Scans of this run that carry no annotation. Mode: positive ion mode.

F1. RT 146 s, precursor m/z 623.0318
MZ	height (%)
289.9297	6
331.9429	11
351.9504	9
393.9632	22
413.9706	14
415.9658	13
455.9830	17
457.9786	5
475.9889	19
477.9850	38
540.0039	91
541.0058	9
558.0162	28
623.0317	100

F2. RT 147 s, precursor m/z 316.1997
MZ	height (%)
81.0333	11
84.0456	5
102.0581	100
103.0637	13
109.0323	5
115.0082	8
123.0872	35
128.0833	5
135.0562	5
145.0780	4
159.0858	5
187.0892	4
191.0832	4
316.2010	18

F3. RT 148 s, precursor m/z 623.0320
MZ	height (%)
289.9295	6
331.9428	12
351.9498	7
393.9629	20
413.9701	14
415.9657	12
455.9821	20
457.9770	6
475.9889	20
477.9849	33
540.0040	91
541.0073	11
558.0140	33
623.0313	100

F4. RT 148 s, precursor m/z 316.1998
MZ	height (%)
81.0339	20
84.0453	11
102.0580	100
103.0615	10
107.0544	7
115.0087	11
121.0719	6
123.0863	50
128.0763	9
135.0538	7
147.0533	7
159.0885	7
179.0824	6
316.1994	20

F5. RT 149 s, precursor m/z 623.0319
MZ	height (%)
289.9287	6
331.9435	10
351.9502	8
393.9630	22
413.9702	14
415.9650	12
455.9832	18
457.9780	6
475.9896	20
477.9854	34
540.0032	88
541.0081	9
558.0150	28
623.0314	100

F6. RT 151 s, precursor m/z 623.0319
MZ	height (%)
289.9290	6
331.9430	14
351.9502	9
393.9635	20
413.9709	13
415.9668	13
455.9823	16
457.9761	5
475.9891	18
477.9844	33
540.0037	86
541.0081	10
558.0154	27
623.0314	100

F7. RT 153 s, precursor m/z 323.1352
MZ	height (%)
137.0340	9
145.0748	10
147.0535	8
157.0754	9
163.0516	8
163.0842	7
167.0458	8
171.0944	7
304.1430	7
305.1278	11
307.1357	11
308.1363	7
321.1167	14
323.1351	100

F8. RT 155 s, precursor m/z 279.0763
MZ	height (%)
92.0152	25
93.0215	4
108.0123	65
110.0284	4
122.0410	11
124.0573	100
125.0592	9
155.9859	55
156.9885	4
186.0103	35
204.0233	65
205.0265	5
213.0940	21
279.0756	17

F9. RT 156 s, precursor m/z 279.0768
MZ	height (%)
92.0149	28
95.0261	4
108.0124	66
110.0288	4
122.0411	10
123.0485	4
124.0574	100
125.0601	7
155.9857	46
186.0105	26
204.0233	53
205.0257	4
213.0942	20
279.0755	10

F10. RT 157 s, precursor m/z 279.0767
MZ	height (%)
92.0151	24
93.0216	4
95.0267	5
108.0125	59
110.0290	4
122.0406	11
124.0573	100
125.0602	7
155.9860	39
186.0112	24
204.0231	50
205.0260	5
213.0941	19
279.0753	13

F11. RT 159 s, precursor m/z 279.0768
MZ	height (%)
64.9986	4
92.0149	26
95.0264	6
108.0121	67
120.0508	7
122.0415	7
124.0572	100
125.0609	6
155.9860	35
186.0102	19
204.0231	40
205.0246	4
213.0947	20
279.0753	9

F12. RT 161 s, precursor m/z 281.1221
MZ	height (%)
108.0126	16
119.0544	14
120.0505	12
124.0580	42
125.0596	9
131.0573	13
133.0766	10
135.0507	11
143.0573	9
155.9865	17
161.0726	9
173.0710	8
204.0229	20
281.1217	100

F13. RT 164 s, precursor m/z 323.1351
MZ	height (%)
107.0536	10
133.0370	11
143.0583	13
145.0774	10
151.0503	9
157.0762	22
159.0557	12
161.0692	10
185.0736	9
215.1264	12
305.1260	15
307.1387	10
321.1179	21
323.1325	100

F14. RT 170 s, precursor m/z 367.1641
MZ	height (%)
119.0555	19
135.0527	15
145.0758	23
147.0545	11
149.0690	14
157.0751	20
159.0917	12
163.0501	12
173.1112	12
183.0944	17
185.0768	13
365.1512	24
365.1814	21
367.1638	100

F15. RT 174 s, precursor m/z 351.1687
MZ	height (%)
105.0377	14
119.0567	15
133.0723	14
143.0570	13
145.0743	12
157.0760	13
159.0911	15
165.0659	15
169.0774	12
185.0729	17
195.0921	12
333.1591	14
349.1524	26
351.1667	100

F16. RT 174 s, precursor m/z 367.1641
MZ	height (%)
119.0550	25
121.0361	14
145.0726	16
157.0754	15
159.0557	13
159.0899	15
175.0498	11
199.0917	13
223.1279	11
287.1495	14
365.1121	25
365.1495	32
365.1806	31
367.1636	100

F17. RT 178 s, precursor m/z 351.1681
MZ	height (%)
119.0539	12
135.0537	12
143.0586	17
147.0917	13
157.0755	11
159.0899	14
161.0712	12
175.0874	12
187.0911	11
227.1248	19
245.1383	12
271.1559	10
349.1562	20
351.1693	100

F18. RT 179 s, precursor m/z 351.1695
MZ	height (%)
109.0334	15
121.0711	14
145.0749	14
147.0544	12
149.0693	12
157.0747	12
161.0701	15
173.0726	17
197.1145	11
205.1001	12
291.1472	18
333.1587	12
349.1538	20
351.1690	100

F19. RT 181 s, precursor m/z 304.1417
MZ	height (%)
143.0577	5
170.0744	8
183.0835	5
184.0892	9
185.1093	5
195.0953	5
197.0993	6
212.1241	100
213.1274	17
258.1342	5
276.1457	27
286.1665	31
287.1714	5
304.1417	35

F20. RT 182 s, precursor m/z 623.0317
MZ	height (%)
289.9311	7
331.9428	13
351.9500	8
393.9630	19
413.9692	16
415.9658	13
455.9829	19
457.9774	6
475.9886	23
477.9846	37
540.0042	92
541.0051	11
558.0143	30
623.0313	100

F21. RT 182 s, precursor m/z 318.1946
MZ	height (%)
198.1057	4
199.1146	2
216.1194	1
225.1100	1
272.1478	1
287.1741	1
300.1830	24
301.1870	5
318.1946	100

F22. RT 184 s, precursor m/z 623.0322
MZ	height (%)
289.9312	6
331.9435	13
351.9503	7
393.9638	20
413.9691	12
415.9658	11
455.9823	17
457.9771	6
475.9894	18
477.9853	36
540.0040	84
541.0080	10
558.0144	29
623.0322	100

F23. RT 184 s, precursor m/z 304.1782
MZ	height (%)
133.0720	3
171.0939	4
184.0891	4
185.0999	4
225.1078	4
243.1198	4
260.1856	7
286.1665	100
287.1680	14
304.1780	13

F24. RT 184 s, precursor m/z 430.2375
MZ	height (%)
84.0446	4
99.0099	6
102.0586	6
115.0087	14
123.0877	19
159.0406	27
160.0436	4
216.1036	100
217.1085	10
242.1208	6
427.2185	3
430.2367	11

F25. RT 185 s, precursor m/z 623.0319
MZ	height (%)
289.9310	7
331.9427	10
351.9501	8
393.9626	20
413.9695	14
415.9652	11
455.9814	17
457.9774	7
475.9885	22
477.9840	31
540.0043	90
541.0057	11
558.0145	31
623.0322	100

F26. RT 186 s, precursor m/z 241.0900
MZ	height (%)
79.0158	4
81.0334	5
91.0201	7
105.0376	18
107.0535	100
108.0576	7
119.0557	6
121.0709	26
131.0569	6
133.0722	7
145.0755	4
149.0697	14
167.0821	26
198.0470	5

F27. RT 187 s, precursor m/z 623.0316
MZ	height (%)
289.9285	6
331.9418	10
351.9496	9
393.9629	19
413.9702	12
415.9652	12
455.9812	18
457.9784	6
475.9898	20
477.9855	33
540.0040	88
541.0068	10
558.0145	29
623.0312	100

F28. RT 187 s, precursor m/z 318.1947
MZ	height (%)
198.1074	4
300.1828	100
301.1860	19
318.1947	57

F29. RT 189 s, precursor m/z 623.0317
MZ	height (%)
289.9291	5
331.9432	10
351.9493	7
393.9626	18
413.9697	12
415.9655	11
455.9835	19
457.9784	5
475.9883	20
477.9851	32
540.0041	86
541.0087	9
558.0150	28
623.0318	100

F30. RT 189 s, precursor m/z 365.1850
MZ	height (%)
119.0543	12
145.0740	17
147.0914	14
157.0758	13
159.0927	13
163.0495	13
171.0938	16
197.1121	13
227.1260	15
245.1366	14
255.1596	13
281.1393	17
363.1674	23
365.1836	100

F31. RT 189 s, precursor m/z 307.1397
MZ	height (%)
105.0388	9
119.0556	11
131.0559	12
133.0735	8
145.0749	11
147.0910	8
157.0769	10
159.0909	12
245.1374	8
260.1849	100
261.1890	22
289.1270	11
305.1239	10
307.1390	59

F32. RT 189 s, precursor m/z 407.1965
MZ	height (%)
109.0702	4
161.0688	6
163.0869	4
251.1099	4
269.1399	4
335.1690	6
347.1380	8
389.1875	11
391.2009	17
393.2164	4
405.1457	13
405.1810	65
405.2275	7
407.1950	100

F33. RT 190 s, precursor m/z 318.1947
MZ	height (%)
198.1061	4
229.1040	3
254.1749	7
274.1296	3
299.1549	3
300.1831	100
301.1873	19
316.1799	3
318.1934	11

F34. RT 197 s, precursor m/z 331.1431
MZ	height (%)
145.0393	10
173.0364	13
183.0589	13
187.0533	46
199.0549	12
207.0958	11
224.1024	18
225.0727	12
225.1088	55
226.1137	12
239.0889	10
267.1227	100
268.1258	14
313.1323	10

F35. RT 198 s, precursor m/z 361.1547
MZ	height (%)
143.0580	10
171.0560	15
177.0304	14
209.0761	15
217.0665	100
227.0894	11
251.1251	27
253.1448	11
269.1382	13
297.1334	27
299.1493	10
315.1430	12
343.1061	12
361.1528	26

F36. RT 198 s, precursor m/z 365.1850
MZ	height (%)
119.0561	19
145.0743	16
149.0698	11
157.0746	11
159.0553	14
159.0918	17
161.0716	15
173.1104	13
197.1120	12
227.1232	14
245.1370	16
285.1675	12
363.1681	23
365.1839	100

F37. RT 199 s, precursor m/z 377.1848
MZ	height (%)
135.0889	17
159.0921	16
241.1443	16
251.1273	17
267.1215	20
281.1380	15
297.1357	28
315.1472	15
331.1512	16
333.1581	15
359.1672	18
375.1658	41
375.2123	22
377.1844	100

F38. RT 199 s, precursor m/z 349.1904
MZ	height (%)
143.0582	42
159.0914	57
171.0925	47
199.0911	45
211.0924	47
225.1076	42
237.1098	66
251.0926	48
265.1057	47
265.1433	100
283.1546	45
285.1707	41
331.1769	44
349.1863	55

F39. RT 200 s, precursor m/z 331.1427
MZ	height (%)
145.0387	11
159.0551	24
183.0581	20
187.0531	100
188.0569	12
199.0563	11
207.0962	11
211.0930	9
225.0721	10
225.1097	22
267.1233	22
314.1630	45
315.1664	13
331.1421	19

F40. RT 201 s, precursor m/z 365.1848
MZ	height (%)
159.0913	24
171.0921	13
197.1111	12
225.1086	13
243.1218	12
253.1429	15
281.1369	15
283.1553	16
285.1689	12
299.1501	18
301.1668	14
331.1813	12
363.1695	20
365.1844	100

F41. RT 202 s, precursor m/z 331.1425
MZ	height (%)
131.0565	13
145.0365	15
145.0728	14
157.0765	17
159.0547	18
183.0573	22
187.0542	100
188.0569	17
197.1118	17
211.0908	13
225.1075	26
267.1237	35
314.1642	37
331.1399	33

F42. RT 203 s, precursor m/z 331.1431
MZ	height (%)
147.0538	31
171.0560	29
173.0363	40
187.0538	51
197.0740	31
207.0961	30
211.0918	34
213.0712	86
225.0717	72
225.1092	70
239.0893	100
249.1107	77
253.0701	84
267.1221	81

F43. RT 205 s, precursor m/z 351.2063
MZ	height (%)
107.0535	50
119.0546	46
131.0563	55
133.0730	51
145.0748	79
147.0896	57
157.0771	41
159.0920	100
161.1086	46
171.0942	67
173.1079	67
287.1870	65
349.1523	43
351.2033	42

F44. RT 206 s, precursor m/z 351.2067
MZ	height (%)
105.0379	64
119.0556	72
121.0720	76
133.0722	56
145.0748	65
147.0900	72
159.0915	78
171.0931	50
173.1087	100
185.1107	46
197.1121	67
199.1273	49
215.1239	46
233.1356	82

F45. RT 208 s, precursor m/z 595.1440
MZ	height (%)
119.0186	6
147.0175	100
148.0209	12
165.0304	3
287.0413	33
288.0444	6
291.0730	7

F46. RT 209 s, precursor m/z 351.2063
MZ	height (%)
121.0709	49
131.0565	48
133.0737	46
145.0747	68
147.0532	43
147.0907	69
159.0918	100
161.1066	44
173.1107	44
199.1266	64
201.1437	43
269.1749	57
285.1710	43
287.1860	90

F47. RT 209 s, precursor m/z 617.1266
MZ	height (%)
147.0181	16
308.0176	18
309.0255	19
331.0676	41
331.9427	15
393.9618	24
413.9696	13
415.9680	12
455.9831	20
475.9911	20
477.9841	41
540.0040	99
558.0135	33
617.1259	100

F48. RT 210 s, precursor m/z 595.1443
MZ	height (%)
119.0191	6
147.0176	100
148.0211	11
165.0301	3
287.0414	33
288.0448	5
291.0727	6

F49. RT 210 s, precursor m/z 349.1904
MZ	height (%)
133.0363	65
133.0733	60
145.0741	59
147.0538	59
159.0917	67
189.1058	64
197.1122	58
199.1274	63
255.1570	56
283.1553	52
285.1704	100
303.1832	62
331.1804	75
349.1876	65

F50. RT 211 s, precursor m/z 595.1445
MZ	height (%)
119.0187	7
147.0176	100
148.0211	10
287.0415	67
288.0451	11

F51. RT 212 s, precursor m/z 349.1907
MZ	height (%)
109.0689	57
133.0725	79
145.0753	56
147.0546	56
149.0699	64
159.0920	78
161.0710	59
225.1446	58
227.1236	53
243.1588	100
285.1710	71
289.1658	84
303.1830	66
349.1880	88

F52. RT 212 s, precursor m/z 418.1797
MZ	height (%)
143.0231	13
223.1306	7
232.0417	7
239.1273	4
251.1288	13
252.1323	4
297.1354	100
298.1396	21
325.1327	3
326.1614	5
354.1602	27
355.1616	6
372.1729	14
373.1768	6

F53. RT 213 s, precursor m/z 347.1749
MZ	height (%)
145.0742	11
159.0557	27
161.0350	23
169.0770	9
171.0559	10
185.0742	10
187.0896	11
201.0702	100
202.0744	13
213.0718	18
219.0825	10
227.0882	30
283.1546	15
329.1636	27

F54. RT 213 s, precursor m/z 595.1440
MZ	height (%)
91.0199	3
119.0179	8
147.0178	100
148.0195	6
287.0414	70
288.0426	9
291.0707	3
305.1251	3
329.1600	4
592.3174	6
593.3276	17

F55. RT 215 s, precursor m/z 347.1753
MZ	height (%)
145.0741	12
159.0555	29
161.0349	28
171.0569	10
173.0725	9
185.0740	10
187.0903	10
201.0702	100
202.0739	12
213.0716	17
219.0830	11
227.0883	33
283.1556	12
329.1633	22

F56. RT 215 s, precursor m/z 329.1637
MZ	height (%)
145.0747	22
147.0541	23
159.0554	28
161.0348	22
163.0509	16
171.0580	20
173.0733	22
199.0910	23
201.0692	100
213.0719	25
227.0894	44
283.1555	22
314.1645	83
329.1620	17

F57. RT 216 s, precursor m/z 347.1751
MZ	height (%)
145.0745	14
159.0555	32
161.0351	26
169.0775	11
171.0565	11
185.0729	11
187.0899	13
201.0703	100
202.0735	11
213.0708	17
219.0826	11
227.0890	39
283.1551	17
329.1631	19

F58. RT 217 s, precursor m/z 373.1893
MZ	height (%)
95.0160	6
107.0533	9
119.0544	5
143.0576	5
145.0741	6
147.0525	6
149.0678	5
149.1053	6
159.0928	12
161.1073	9
171.0928	8
269.1709	5
371.1769	8
373.1898	100

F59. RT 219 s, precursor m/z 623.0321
MZ	height (%)
289.9295	5
331.9422	10
333.9380	4
351.9502	8
393.9634	18
413.9693	14
415.9655	12
455.9814	16
475.9896	18
477.9854	34
540.0038	83
541.0051	8
558.0151	27
623.0316	100

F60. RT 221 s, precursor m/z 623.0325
MZ	height (%)
289.9304	6
331.9428	13
351.9495	8
393.9622	21
413.9701	13
415.9669	12
455.9833	19
457.9786	6
475.9891	20
477.9846	37
540.0044	91
541.0066	9
558.0147	30
623.0324	100

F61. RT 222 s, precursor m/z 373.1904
MZ	height (%)
91.0199	4
121.0703	5
131.0573	5
135.0881	4
157.0755	4
171.0935	5
197.1143	4
215.1250	4
315.1444	5
317.1588	6
355.1786	4
357.1912	5
371.1743	4
373.1894	100

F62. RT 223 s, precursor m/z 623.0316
MZ	height (%)
289.9305	6
331.9421	11
351.9507	6
393.9639	17
413.9705	13
415.9663	10
455.9814	16
457.9775	6
475.9887	19
477.9844	31
540.0037	83
541.0073	9
558.0143	27
623.0314	100

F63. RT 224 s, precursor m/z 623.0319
MZ	height (%)
289.9290	5
331.9427	11
351.9495	10
393.9634	22
413.9703	14
415.9645	13
455.9819	18
457.9801	5
475.9895	21
477.9860	35
540.0041	91
541.0079	10
558.0154	30
623.0318	100

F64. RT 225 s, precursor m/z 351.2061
MZ	height (%)
131.0563	42
133.0729	49
143.0596	44
145.0740	61
147.0902	62
157.0752	41
159.0913	75
171.0937	57
173.1102	43
185.1109	100
199.1267	42
201.1428	55
269.1736	77
287.1864	78

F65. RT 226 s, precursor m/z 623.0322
MZ	height (%)
289.9298	7
317.0530	7
331.9430	12
351.9499	7
393.9632	22
413.9708	14
415.9666	13
455.9832	17
475.9900	21
477.9858	37
540.0045	91
541.0050	10
558.0146	29
623.0317	100

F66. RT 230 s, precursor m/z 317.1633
MZ	height (%)
129.0405	7
143.0585	9
145.0381	11
147.0536	10
157.0393	11
171.0567	27
189.0692	100
190.0728	11
195.0956	5
201.0711	15
209.1126	8
215.0878	12
227.1246	8
317.1630	13

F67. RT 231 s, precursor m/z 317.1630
MZ	height (%)
129.0411	7
143.0579	9
145.0380	11
145.0744	6
147.0544	12
157.0394	13
171.0567	33
189.0690	100
190.0730	10
201.0704	15
209.1127	10
215.0871	12
227.1250	10
317.1629	14

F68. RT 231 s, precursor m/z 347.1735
MZ	height (%)
133.0733	31
147.0905	24
157.0742	32
159.0909	26
169.0763	32
171.0929	49
173.1100	31
195.0962	25
237.1485	37
255.1594	39
257.1749	38
283.1546	29
301.1660	39
347.1726	100

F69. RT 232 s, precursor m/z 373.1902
MZ	height (%)
95.0156	3
107.0537	3
119.0567	3
131.0552	3
147.0902	3
159.0936	3
175.0884	3
179.0836	3
189.0671	3
269.1731	3
329.2007	3
357.1920	5
371.1736	5
373.1898	100

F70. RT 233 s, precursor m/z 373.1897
MZ	height (%)
145.0737	4
147.0533	3
147.0896	4
159.0910	3
171.0905	4
175.0904	3
201.1429	3
251.1624	5
269.1780	5
329.2849	3
331.1782	5
355.1755	5
371.1725	6
373.1901	100

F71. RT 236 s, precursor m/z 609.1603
MZ	height (%)
119.0183	3
147.0175	60
148.0210	7
165.0304	4
301.0580	100
302.0617	20

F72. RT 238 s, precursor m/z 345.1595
MZ	height (%)
143.0589	6
145.0379	5
155.0602	7
157.0759	14
177.0317	14
197.0754	6
217.0668	100
218.0705	12
229.0679	15
235.1309	5
243.0845	20
253.1422	15
299.1513	11
345.1587	9

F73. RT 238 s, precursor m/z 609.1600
MZ	height (%)
119.0188	3
147.0176	50
148.0207	6
177.0327	4
185.0739	4
231.1573	3
277.1656	18
278.1710	4
301.0584	100
302.0610	15
313.1678	33
314.1711	6
331.1808	7

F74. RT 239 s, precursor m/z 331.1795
MZ	height (%)
145.0380	17
157.0755	7
159.0553	30
161.0711	7
171.0569	18
185.0740	7
188.0613	7
203.0862	100
204.0898	13
215.0871	15
229.1040	8
267.1595	10
313.1674	16
331.1791	21

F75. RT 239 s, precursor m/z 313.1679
MZ	height (%)
131.0569	10
143.0579	5
145.0386	10
157.0760	9
159.0555	100
160.0589	10
185.0738	35
195.0956	5
197.0755	9
211.0918	13
252.1344	17
267.1597	8
269.1749	5
313.1671	36

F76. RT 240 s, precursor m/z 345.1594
MZ	height (%)
155.0594	15
157.0753	22
159.0557	18
171.0570	17
203.0860	62
215.0879	13
217.0670	100
229.0673	22
243.0854	24
266.1159	21
281.1393	24
283.1550	19
331.1794	45
345.1579	14

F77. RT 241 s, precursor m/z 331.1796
MZ	height (%)
145.0378	13
157.0398	8
157.0760	6
159.0555	16
161.0710	9
171.0569	20
188.0612	9
203.0863	100
204.0898	12
215.0874	16
229.1042	8
267.1590	8
313.1676	7
331.1789	19

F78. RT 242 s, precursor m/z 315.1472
MZ	height (%)
145.0385	5
157.0393	9
159.0554	4
171.0565	9
187.0533	100
188.0571	12
199.0544	17
213.0713	24
227.1244	4
269.1389	5
315.1472	5

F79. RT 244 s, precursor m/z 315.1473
MZ	height (%)
145.0379	5
157.0394	9
159.0549	4
171.0567	10
173.0369	3
187.0534	100
188.0570	12
199.0544	16
213.0715	25
214.0747	4
227.1246	4
269.1380	5
315.1468	6

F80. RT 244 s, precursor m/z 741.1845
MZ	height (%)
119.0190	5
147.0175	100
148.0212	11
165.0303	5
287.0410	24
288.0448	4

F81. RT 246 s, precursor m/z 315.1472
MZ	height (%)
145.0381	6
149.0700	6
157.0394	11
159.0552	5
171.0565	12
187.0535	100
188.0566	12
199.0543	18
213.0715	28
214.0755	4
227.1247	4
269.1387	4
300.0503	12
315.1473	8

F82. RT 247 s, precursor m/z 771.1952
MZ	height (%)
119.0180	6
145.0015	14
147.0173	92
148.0205	9
165.0306	4
177.0314	100
178.0347	14
287.0410	26
288.0452	4
317.0548	19
318.0563	4

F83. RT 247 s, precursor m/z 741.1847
MZ	height (%)
119.0191	5
147.0175	100
148.0211	13
287.0410	32
288.0456	6

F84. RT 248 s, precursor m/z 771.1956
MZ	height (%)
145.0023	14
147.0174	87
147.0902	4
148.0210	4
177.0316	100
178.0354	15
287.0410	33
288.0470	7
317.0550	20
318.0594	5
375.2057	4
495.3029	6
769.3782	4
769.4326	6

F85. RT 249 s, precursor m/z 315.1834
MZ	height (%)
133.0727	10
147.0542	100
147.0904	6
148.0578	11
149.0685	12
161.0717	6
163.0869	13
171.0567	6
187.0895	6
197.1124	6
253.1799	6
269.1390	6
271.1901	6
300.0504	20

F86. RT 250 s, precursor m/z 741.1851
MZ	height (%)
147.0177	92
203.1597	20
207.1536	26
217.1754	14
287.0415	55
373.1896	15
375.2063	22
389.1819	18
405.3442	21
423.3541	52
424.3582	20
441.3672	100
442.3716	27
459.3806	29

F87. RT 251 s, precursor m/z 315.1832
MZ	height (%)
91.0197	6
93.0346	5
119.0563	6
131.0573	5
145.0747	8
147.0538	100
147.0889	6
148.0574	11
149.0699	14
161.0705	7
163.0877	16
187.0905	8
213.0702	6
269.1746	9

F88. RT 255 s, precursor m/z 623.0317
MZ	height (%)
289.9304	7
331.9429	10
351.9499	8
393.9624	19
413.9705	14
415.9666	13
455.9832	18
457.9771	6
475.9893	20
477.9849	32
540.0039	98
541.0067	9
558.0162	29
623.0312	100

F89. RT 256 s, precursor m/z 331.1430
MZ	height (%)
121.0717	5
175.0525	14
187.0535	11
201.0699	11
203.0495	100
204.0532	10
215.0510	16
227.0884	11
229.0681	49
243.1207	20
285.1349	16
313.1317	10
329.1624	14
331.1430	49

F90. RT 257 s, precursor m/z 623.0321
MZ	height (%)
289.9310	5
331.9422	12
351.9501	7
393.9638	18
413.9698	12
415.9659	13
455.9825	18
457.9767	4
475.9896	20
477.9841	33
540.0045	87
541.0071	10
558.0139	27
623.0320	100

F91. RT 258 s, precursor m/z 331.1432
MZ	height (%)
121.0703	19
133.0730	29
163.0502	23
169.0753	17
185.0379	19
201.0704	29
203.0502	55
211.0560	26
227.0873	25
229.0666	65
269.1779	20
313.1297	44
329.1621	53
331.1420	100

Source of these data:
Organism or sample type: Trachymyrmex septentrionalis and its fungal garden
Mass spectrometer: impact HD
Latitude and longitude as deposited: 34.93 N, 79.35 W
Material: fungus garden
Extract: dichloromethane:methanol 2:1
Study: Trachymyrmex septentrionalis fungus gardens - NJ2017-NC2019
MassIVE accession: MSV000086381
